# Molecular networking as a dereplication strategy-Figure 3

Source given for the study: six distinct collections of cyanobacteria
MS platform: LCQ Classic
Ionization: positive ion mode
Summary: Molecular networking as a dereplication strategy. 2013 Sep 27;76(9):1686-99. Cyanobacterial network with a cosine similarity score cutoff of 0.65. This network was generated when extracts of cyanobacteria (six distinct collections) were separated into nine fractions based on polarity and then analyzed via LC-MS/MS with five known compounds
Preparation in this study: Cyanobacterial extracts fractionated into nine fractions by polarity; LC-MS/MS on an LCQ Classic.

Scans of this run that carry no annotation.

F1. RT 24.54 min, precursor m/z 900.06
(301.85, 5%); (354.05, 6%); (383.82, 9%); (386.05, 5%); (437.22, 7%)
(535.99, 8%); (558.58, 5%); (648.00, 6%); (664.03, 4%); (700.21, 26%)
(718.17, 43%); (732.19, 6%); (736.11, 31%); (744.23, 5%); (762.09, 76%)
(768.14, 45%); (831.30, 4%); (832.11, 14%); (850.00, 22%); (864.21, 5%)
(868.08, 100%); (882.23, 3%)

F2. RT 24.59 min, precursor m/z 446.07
(350.31, 7%); (378.06, 2%); (386.12, 100%); (410.11, 48%); (414.07, 34%)
(446.07, 14%)

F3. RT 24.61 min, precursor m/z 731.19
(539.10, 1%); (557.05, 5%); (582.78, 1%); (585.09, 21%); (601.27, 1%)
(613.13, 7%); (614.19, 2%); (625.05, 2%); (628.99, 14%); (629.96, 2%)
(641.23, 2%); (657.40, 3%); (658.05, 100%); (659.07, 7%); (660.15, 3%)
(670.44, 1%); (684.34, 2%); (685.10, 46%); (702.01, 16%); (703.10, 12%)
(703.97, 1%); (731.08, 9%)

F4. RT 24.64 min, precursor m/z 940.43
(484.69, 3%); (513.21, 10%); (514.07, 4%); (543.40, 8%); (544.05, 28%)
(545.31, 8%); (630.06, 4%); (638.19, 28%); (639.16, 7%); (657.18, 7%)
(661.41, 2%); (689.24, 2%); (696.44, 5%); (758.24, 4%); (790.36, 9%)
(802.67, 2%); (808.16, 100%); (809.20, 38%); (882.75, 6%); (893.61, 3%)
(922.48, 2%); (940.21, 13%)

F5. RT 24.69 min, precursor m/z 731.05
(539.21, 3%); (555.79, 2%); (557.01, 2%); (579.57, 2%); (583.11, 2%)
(585.06, 22%); (596.15, 2%); (613.12, 6%); (617.42, 1%); (623.24, 2%)
(628.97, 17%); (640.64, 1%); (641.81, 1%); (658.03, 100%); (659.29, 7%)
(663.89, 1%); (684.32, 1%); (685.17, 51%); (702.06, 12%); (703.13, 13%)
(713.34, 2%); (731.20, 3%)

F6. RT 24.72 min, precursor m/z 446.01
(350.17, 5%); (386.04, 100%); (410.08, 45%); (414.07, 23%); (446.02, 6%)

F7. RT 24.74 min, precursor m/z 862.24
(359.04, 2%); (483.93, 3%); (484.90, 4%); (506.43, 2%); (537.03, 4%)
(537.79, 2%); (544.84, 2%); (574.06, 3%); (593.04, 51%); (594.16, 26%)
(598.76, 2%); (599.44, 5%); (610.85, 4%); (620.83, 3%); (668.65, 5%)
(689.52, 2%); (708.15, 33%); (709.11, 18%); (729.19, 2%); (747.14, 15%)
(844.33, 4%); (862.27, 100%)

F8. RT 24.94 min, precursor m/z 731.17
(226.45, 4%); (410.64, 4%); (488.73, 8%); (554.49, 3%); (556.90, 8%)
(584.12, 15%); (584.99, 3%); (613.14, 14%); (624.81, 6%); (628.76, 7%)
(629.98, 2%); (657.98, 99%); (663.59, 6%); (685.02, 100%); (686.07, 5%)
(687.13, 1%); (694.45, 22%); (702.23, 11%); (703.27, 13%); (711.86, 5%)

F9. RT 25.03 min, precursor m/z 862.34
(390.55, 2%); (411.90, 1%); (483.89, 4%); (485.04, 2%); (537.01, 1%)
(592.30, 1%); (593.11, 42%); (594.07, 23%); (595.69, 1%); (686.28, 1%)
(708.15, 41%); (709.17, 10%); (726.03, 6%); (726.91, 1%); (728.98, 2%)
(736.83, 2%); (747.56, 5%); (815.78, 1%); (827.03, 2%); (829.55, 2%)
(845.19, 2%); (862.26, 100%)

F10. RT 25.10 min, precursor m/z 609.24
(326.93, 1%); (477.97, 1%); (505.26, 1%); (506.06, 1%); (519.36, 1%)
(522.38, 1%); (531.05, 1%); (533.25, 4%); (534.39, 3%); (536.09, 9%)
(537.10, 4%); (550.09, 23%); (551.15, 6%); (559.18, 1%); (563.01, 2%)
(563.80, 1%); (565.14, 6%); (566.21, 6%); (591.19, 11%); (592.31, 4%)
(609.13, 100%)

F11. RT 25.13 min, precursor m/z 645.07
(470.97, 7%); (518.56, 7%); (527.01, 3%); (530.54, 3%); (537.21, 19%)
(550.54, 15%); (554.86, 18%); (581.09, 3%); (592.30, 4%); (601.17, 100%)
(626.86, 55%); (645.28, 15%)

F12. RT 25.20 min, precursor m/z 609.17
(342.95, 1%); (477.94, 3%); (492.18, 2%); (501.25, 6%); (531.01, 4%)
(533.24, 10%); (536.14, 14%); (537.45, 4%); (550.16, 12%); (565.05, 10%)
(581.19, 1%); (591.02, 13%); (592.40, 5%); (609.17, 100%)
